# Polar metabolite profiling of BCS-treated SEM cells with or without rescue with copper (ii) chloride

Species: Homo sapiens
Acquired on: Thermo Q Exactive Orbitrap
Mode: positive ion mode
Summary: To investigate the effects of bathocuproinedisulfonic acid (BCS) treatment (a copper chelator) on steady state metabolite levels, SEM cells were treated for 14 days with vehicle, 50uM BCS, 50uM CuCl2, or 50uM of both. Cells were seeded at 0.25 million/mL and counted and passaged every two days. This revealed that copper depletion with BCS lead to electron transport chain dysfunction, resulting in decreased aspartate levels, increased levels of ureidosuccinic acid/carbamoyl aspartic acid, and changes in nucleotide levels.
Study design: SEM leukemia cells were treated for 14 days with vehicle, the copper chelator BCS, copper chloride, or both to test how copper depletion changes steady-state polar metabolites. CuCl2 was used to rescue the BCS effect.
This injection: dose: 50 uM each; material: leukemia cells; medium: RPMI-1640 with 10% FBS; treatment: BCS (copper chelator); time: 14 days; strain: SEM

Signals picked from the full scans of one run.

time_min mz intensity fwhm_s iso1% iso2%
18.52 572.819 2.4e5 19 - -
18.52 862.802 2.4e5 18 - -
18.52 835.753 2.2e5 20 - -
18.52 571.346 2.2e5 15 - -
18.52 896.280 2.1e5 22 - -
18.52 719.298 2.1e5 23 - -
18.52 624.326 2.1e5 28 77 -
18.52 408.868 2.0e5 12 - -
18.52 941.712 1.6e5 23 - -
18.52 593.329 1.5e5 12 - -
18.52 317.915 1.5e5 19 - -
18.52 551.340 1.5e5 18 - -
18.52 79.646 1.5e5 12 - -
18.52 75.199 8.6e4 16 - -
18.54 778.823 7.8e5 18 - -
18.54 687.795 7.5e5 13 16 -
18.54 917.763 7.3e5 18 - -
18.54 413.859 7.2e5 19 - -
18.54 842.794 7.2e5 18 - -
18.54 950.732 6.9e5 19 - -
18.54 393.862 6.8e5 19 - -
18.54 656.799 6.3e5 18 - -
18.54 590.854 6.0e5 18 - -
18.54 528.856 5.8e5 18 - -
18.54 959.750 5.8e5 19 - -
18.54 667.789 5.7e5 15 - -
18.54 926.781 5.2e5 13 - -
18.54 583.809 5.1e5 19 - -
18.54 625.783 4.6e5 20 - -
18.54 866.720 4.4e5 13 - -
18.54 751.765 4.1e5 18 - -
18.54 939.745 4.0e5 18 - -
18.54 910.717 3.8e5 23 - -
18.54 897.751 3.7e5 19 - -
18.54 484.894 3.5e5 37 - -
18.54 316.920 3.2e5 22 - -
18.54 979.760 3.2e5 25 - -
18.54 708.307 2.9e5 16 88 -
18.54 102.974 2.9e5 18 - -
18.54 663.845 2.8e5 23 - -
18.54 919.734 2.8e5 15 - -
18.54 717.326 2.5e5 12 - -
18.54 949.261 2.4e5 13 - -
18.54 918.264 2.4e5 16 - -
18.54 854.287 2.3e5 20 - -
18.54 248.931 2.1e5 12 - -
18.54 848.711 2.0e5 25 - -
18.54 70.754 1.9e5 16 - -
18.54 519.821 1.9e5 16 - -
18.54 938.274 1.9e5 20 - -
18.54 75.200 1.8e5 19 - -
18.54 292.876 1.7e5 13 - -
18.54 292.908 1.7e5 37 - -
18.54 484.842 1.6e5 26 - -
18.54 77.642 1.6e5 13 - -
18.54 540.349 1.5e5 16 - -
18.54 91.420 1.4e5 10 - -
18.54 88.978 1.3e5 13 - -
18.54 80.085 8.0e4 13 - -
18.57 561.826 8.6e5 19 - -
18.57 519.838 8.6e5 18 - -
18.57 864.777 8.2e5 22 32 -
18.57 937.774 6.6e5 18 - -
18.57 954.676 5.2e5 19 - -
18.57 812.299 4.4e5 13 - -
18.57 815.742 4.3e5 9 - -
18.57 686.325 3.7e5 18 63 -
18.57 823.290 3.4e5 15 115 -
18.57 332.915 3.4e5 15 - -
18.57 946.784 3.3e5 20 - -
18.57 217.104 3.1e5 9 - -
18.57 824.761 3.0e5 16 - -
18.57 711.751 2.8e5 19 - -
18.57 970.740 2.8e5 23 - -
18.57 442.899 2.8e5 16 - -
18.57 655.327 2.8e5 26 - -
18.57 678.776 2.7e5 16 - -
18.57 72.758 2.7e5 18 - -
18.57 504.849 2.6e5 19 - -
18.57 602.347 2.6e5 15 72 -
18.57 215.125 2.5e5 16 - -
18.57 169.980 2.2e5 22 - -
18.57 438.878 2.2e5 18 - -
18.57 834.282 2.1e5 20 - -
18.57 372.906 1.9e5 19 - -
18.57 960.252 1.8e5 13 - -
18.57 266.944 1.8e5 23 - -
18.57 112.087 1.8e5 42 - -
18.57 70.315 1.8e5 18 - -
18.57 315.936 1.7e5 18 - -
18.57 171.099 1.7e5 20 - -
18.57 73.196 1.6e5 15 - -
18.57 100.752 1.3e5 16 - -
18.57 70.315 1.1e5 15 - -
18.59 497.855 7.6e5 18 - -
18.59 802.778 6.8e5 16 - -
18.59 771.776 5.0e5 18 - -
18.59 157.083 5.0e5 23 - -
18.59 274.922 4.8e5 18 - -
18.59 866.752 4.7e5 12 - -
18.59 740.780 4.6e5 15 - -
18.59 572.802 4.2e5 13 - -
18.59 625.798 4.1e5 16 - -
18.59 128.245 3.8e5 22 - -
18.59 129.668 3.6e5 18 - -
18.59 447.346 3.4e5 22 - -
18.59 888.733 3.4e5 20 - -
18.59 292.920 3.2e5 19 - -
18.59 793.759 3.0e5 25 - -
18.59 908.741 2.8e5 26 - -
18.59 907.272 2.3e5 25 - -
18.59 304.247 2.1e5 471 - -
18.59 356.912 2.1e5 18 - -
18.59 250.177 1.4e5 34 - -
18.59 606.292 1.3e5 15 - -
18.59 442.873 1.3e5 19 - -
18.61 886.759 6.5e5 20 - -
18.61 645.808 5.9e5 19 - -
18.61 413.264 3.7e5 31 35 -
18.61 675.333 3.1e5 13 - -
18.61 422.883 2.6e5 19 - -
18.61 644.336 2.6e5 23 - -
18.61 273.167 2.1e5 22 - -
18.61 378.878 1.9e5 34 - -
18.61 418.871 1.7e5 23 - -
18.61 877.741 1.6e5 29 - -
18.61 226.936 1.6e5 37 - -
18.61 822.736 1.6e5 15 - -
18.61 689.768 1.5e5 28 - -
18.61 312.907 1.5e5 31 - -
18.61 211.097 9.7e4 91 - -
18.64 554.812 3.6e5 20 - -
18.64 762.758 2.6e5 25 - -
18.64 728.318 2.6e5 20 - -
18.64 104.008 2.4e5 23 - -
18.64 865.278 2.3e5 22 - -
18.64 106.971 2.2e5 18 - -
18.64 509.348 1.9e5 22 - -
18.64 765.733 1.8e5 12 - -
18.64 138.091 1.5e5 85 - -
18.64 194.116 1.4e5 23 - -
18.66 477.845 3.8e5 23 - -
18.66 84.963 3.0e5 13 - -
18.66 441.296 2.5e5 26 - -
18.66 528.887 2.1e5 20 - -
18.66 981.734 2.0e5 15 - -
18.66 634.845 1.9e5 9 - -
18.66 128.247 1.9e5 7 - -
18.66 616.810 1.7e5 13 - -
18.66 111.117 1.4e5 19 - -
18.66 759.313 1.3e5 7 - -
18.66 167.034 1.2e5 21 - -
18.66 80.049 1.0e5 87 - -
18.69 129.668 2.3e5 10 - -
18.69 498.830 1.6e5 7 - -
18.69 358.880 1.4e5 10 - -
18.69 308.885 1.3e5 16 - -
18.69 136.062 1.3e5 82 - -
18.69 177.055 1.3e5 85 - -
18.69 123.080 1.1e5 9 - -
18.69 536.165 9.4e4 81 - -
18.71 180.964 6.8e5 41 - -
18.71 186.944 2.2e5 16 - -
18.71 268.893 1.9e5 32 - -
18.71 328.010 1.6e5 13 - -
18.71 378.904 1.4e5 15 - -
18.71 266.172 9.5e4 13 - -
18.71 91.054 8.3e4 81 - -
18.74 444.850 1.2e5 37 - -
18.74 124.087 8.6e4 81 - -
18.76 193.143 1.9e5 84 - -
18.76 169.086 1.4e5 13 - -
18.76 233.175 1.2e5 82 - -
18.76 125.096 1.0e5 78 - -
18.76 136.950 9.9e4 15 - -
18.76 175.181 8.5e4 48 - -
18.76 98.984 8.4e4 76 - -
18.78 269.099 1.7e5 81 - -
18.78 100.076 1.5e5 81 - -
18.78 206.943 1.3e5 21 - -
18.78 86.060 1.0e5 78 - -
18.78 115.075 1.0e5 76 - -
18.78 374.856 9.4e4 10 - -
18.78 223.064 9.1e4 33 - -
18.78 170.118 8.2e4 75 - -
18.81 140.972 6.6e5 44 - -
18.81 89.107 3.3e5 24 - -
18.81 141.091 1.4e5 84 - -
18.81 123.055 8.9e4 81 - -
18.81 203.223 8.4e4 44 - -
18.81 159.113 8.4e4 10 - -
18.83 190.050 1.1e5 75 - -
18.83 175.090 1.1e5 78 - -
18.83 309.226 8.2e4 73 - -
18.83 181.122 7.8e4 73 - -
18.86 72.081 3.0e5 113 - -
18.86 151.112 1.1e5 76 - -
18.88 152.128 1.3e5 82 - -
18.88 153.091 1.3e5 79 - -
18.88 421.334 9.2e4 78 - -
18.88 109.101 7.9e4 78 - -
18.88 125.071 7.4e4 78 - -
18.91 393.289 1.2e5 79 - -
18.91 168.123 1.2e5 73 - -
18.91 84.911 9.7e4 15 - -
18.91 73.065 9.0e4 78 - -
18.91 113.060 7.6e4 70 - -
18.91 136.105 7.5e4 73 - -
18.91 276.195 7.0e4 36 - -
18.91 236.113 6.7e4 72 - -
18.93 608.776 1.2e5 6 - -
18.93 652.764 1.1e5 6 - -
18.93 714.762 1.1e5 6 - -
18.93 292.882 1.0e5 9 - -
18.93 673.799 7.8e4 6 - -
18.93 179.064 6.7e4 36 - -
18.96 356.855 7.8e5 9 - -
18.96 396.847 6.2e5 9 - -
18.96 462.819 4.3e5 9 - -
18.96 502.812 2.9e5 8 - -
18.96 568.782 2.7e5 8 - -
18.96 334.873 2.0e5 9 - -
18.96 440.837 1.6e5 9 - -
18.96 418.855 1.4e5 11 - -
18.96 79.021 1.3e5 87 - -
18.96 524.820 1.2e5 9 - -
18.96 608.802 1.2e5 6 - -
18.96 630.780 1.1e5 8 - -
18.96 546.804 1.1e5 6 - -
18.96 586.819 1.1e5 8 - -
18.96 252.890 1.0e5 11 - -
18.96 670.801 1.0e5 8 - -
18.96 674.741 9.5e4 8 - -
18.96 502.838 9.4e4 9 - -
18.96 312.892 8.8e4 12 - -
18.96 648.818 7.7e4 6 - -
18.96 171.101 6.5e4 6 - -
18.98 184.920 8.4e5 12 - -
18.98 584.757 2.1e5 6 - -
18.98 518.786 1.5e5 6 - -
18.98 224.912 1.5e5 11 - -
18.98 268.902 1.5e5 11 - -
18.98 456.811 1.1e5 6 - -
18.98 480.856 8.9e4 8 - -
18.98 686.770 8.8e4 6 - -
18.98 646.755 7.8e4 6 - -
19.01 306.857 8.4e5 8 - -
19.01 372.828 4.7e5 9 - -
19.01 412.821 3.8e5 8 - -
19.01 478.793 2.6e5 8 - -
19.01 494.768 2.3e5 6 - -
19.01 350.847 1.6e5 8 - -
19.01 434.829 9.3e4 8 - -
19.01 308.855 8.5e4 8 - -
19.04 428.795 2.5e5 9 - -
19.04 268.864 1.6e5 9 - -
19.04 196.938 9.3e4 11 - -
19.04 472.785 8.0e4 6 - -
19.04 328.865 6.8e4 8 - -
19.06 322.831 7.0e5 9 - -
19.06 200.894 6.8e5 12 - -
19.06 388.802 3.4e5 8 - -
19.06 444.769 2.0e5 8 - -
19.06 510.741 1.9e5 6 - -
19.06 366.820 1.4e5 11 - -
19.06 324.829 1.4e5 9 - -
19.06 526.716 1.2e5 8 - -
19.06 156.945 1.2e5 20 - -
19.06 488.760 9.4e4 6 - -
19.06 450.803 9.2e4 6 - -
19.06 590.777 8.1e4 8 - -
19.06 183.102 7.9e4 75 - -
19.06 160.894 7.6e4 9 - -
19.09 404.776 2.7e5 9 - -
19.09 284.837 2.4e5 14 - -
19.09 460.744 1.4e5 9 - -
19.09 80.954 1.3e5 23 - -
19.09 202.892 1.1e5 12 - -
19.09 466.777 1.1e5 9 - -
19.09 174.205 1.1e5 84 - -
19.09 504.735 1.0e5 8 - -
19.09 169.122 8.7e4 76 - -
19.09 344.838 8.4e4 11 - -
19.09 528.778 7.9e4 8 - -
19.09 462.741 7.8e4 8 - -
19.09 406.774 6.9e4 6 - -
19.11 338.805 5.4e5 17 - -
19.11 420.750 2.7e5 30 - -
19.11 382.794 2.1e5 15 - -
19.11 205.191 1.6e5 78 - -
19.11 340.803 1.3e5 15 - -
19.11 542.690 1.2e5 12 - -
19.11 280.162 1.0e5 79 - -
19.11 444.794 9.3e4 14 - -
19.11 766.639 8.5e4 9 - -
19.11 147.169 8.3e4 55 - -
19.11 628.730 8.1e4 9 - -
19.11 728.686 8.1e4 6 - -
19.11 160.908 8.0e4 20 - -
19.11 160.896 7.9e4 18 - -
19.11 212.912 7.1e4 37 - -
19.11 238.891 7.0e4 21 - -
19.11 666.688 7.0e4 8 - -
19.11 566.731 6.6e4 8 - -
19.14 476.717 1.2e5 29 - -
19.14 482.751 1.1e5 18 - -
19.14 644.705 1.1e5 30 - -
19.14 520.709 9.9e4 32 - -
19.14 606.752 8.9e4 32 - -
19.14 582.706 8.0e4 31 - -
19.14 682.658 7.6e4 29 - -
19.14 266.152 6.5e4 38 - -
19.16 544.753 1.2e5 34 - -
19.16 558.661 1.0e5 29 - -
19.16 744.661 1.0e5 24 - -
19.16 422.749 9.4e4 34 - -
19.16 784.612 6.8e4 20 - -
19.19 216.868 7.7e5 23 - -
19.19 300.811 4.5e5 26 - -
19.19 356.777 2.3e5 26 - -
19.19 429.238 1.3e5 35 - -
19.21 260.857 2.2e5 23 - -
19.21 360.813 1.7e5 23 - -
19.21 218.866 1.5e5 24 - -
19.21 176.869 1.3e5 20 - -
19.21 278.829 1.3e5 20 - -
19.21 782.614 8.5e4 27 - -
19.21 190.199 8.1e4 73 - -
19.21 500.723 7.8e4 26 - -
19.21 462.767 7.5e4 23 - -
19.21 882.570 6.8e4 23 - -
19.24 232.842 5.8e5 20 - -
19.24 354.779 5.4e5 27 - -
19.24 180.871 3.2e5 20 - -
19.24 398.768 2.9e5 26 - -
19.24 138.919 2.8e5 23 - -
19.24 476.743 2.2e5 20 - -
19.24 660.680 2.1e5 23 - -
19.24 234.840 1.5e5 21 - -
19.24 243.980 1.5e5 32 - -
19.24 176.883 1.3e5 18 - -
19.24 492.691 1.0e5 23 - -
19.24 800.588 8.8e4 20 - -
19.24 318.782 7.8e4 23 - -
19.24 538.681 7.7e4 24 - -
19.24 121.028 7.0e4 70 - -
19.26 276.831 4.8e5 18 - -
19.26 376.786 3.3e5 20 - -
19.26 414.743 2.7e5 21 - -
19.26 436.724 2.6e5 26 - -
19.26 372.750 2.0e5 20 - -
19.26 560.723 1.8e5 26 - -
19.26 498.726 1.5e5 26 - -
19.26 598.681 1.5e5 24 - -
19.26 416.740 1.4e5 20 - -
19.26 378.784 1.2e5 21 - -
19.26 662.678 1.2e5 21 - -
19.26 798.589 1.2e5 18 - -
19.26 640.695 1.1e5 20 - -
19.26 338.830 1.0e5 20 - -
19.26 574.635 9.7e4 24 - -
19.26 762.630 9.3e4 20 - -
19.26 562.722 8.9e4 24 - -
19.26 478.741 8.5e4 21 - -
19.26 454.697 7.9e4 20 - -
19.26 516.697 7.9e4 17 48 -
19.26 194.877 7.6e4 34 - -
19.26 228.885 7.5e4 21 - -
19.26 624.720 7.3e4 24 - -
19.26 552.656 7.2e4 20 - -
19.26 494.689 7.2e4 23 - -
19.29 460.769 1.8e5 27 - -
19.29 452.698 1.5e5 20 - -
19.29 254.865 1.2e5 24 - -
19.29 698.632 1.1e5 21 41 67
19.29 168.138 1.0e5 76 - -
19.29 400.766 9.7e4 26 - -
19.29 636.634 8.1e4 23 - -
19.29 616.649 7.9e4 17 - -
19.29 780.606 7.1e4 15 - -
19.29 279.093 6.7e4 72 - -
19.29 438.787 6.6e4 21 - -
19.29 778.605 6.5e4 15 - -
19.31 172.919 1.9e5 27 - -
19.31 676.649 1.7e5 18 - -
19.31 638.696 1.5e5 21 - -
19.31 514.699 1.4e5 18 - -
19.31 143.107 1.3e5 82 - -
19.31 438.722 1.2e5 24 - -
19.31 678.648 1.0e5 17 - -
19.31 343.143 9.4e4 35 - -
19.31 614.651 9.0e4 18 - -
19.31 776.605 7.9e4 17 - -
19.31 898.546 7.8e4 18 - -
19.31 198.923 7.2e4 34 - -
19.31 421.172 6.7e4 61 - -
19.34 370.752 4.8e5 20 - -
19.34 576.698 1.9e5 18 - -
19.34 622.722 1.6e5 27 - -
19.34 760.631 1.2e5 24 - -
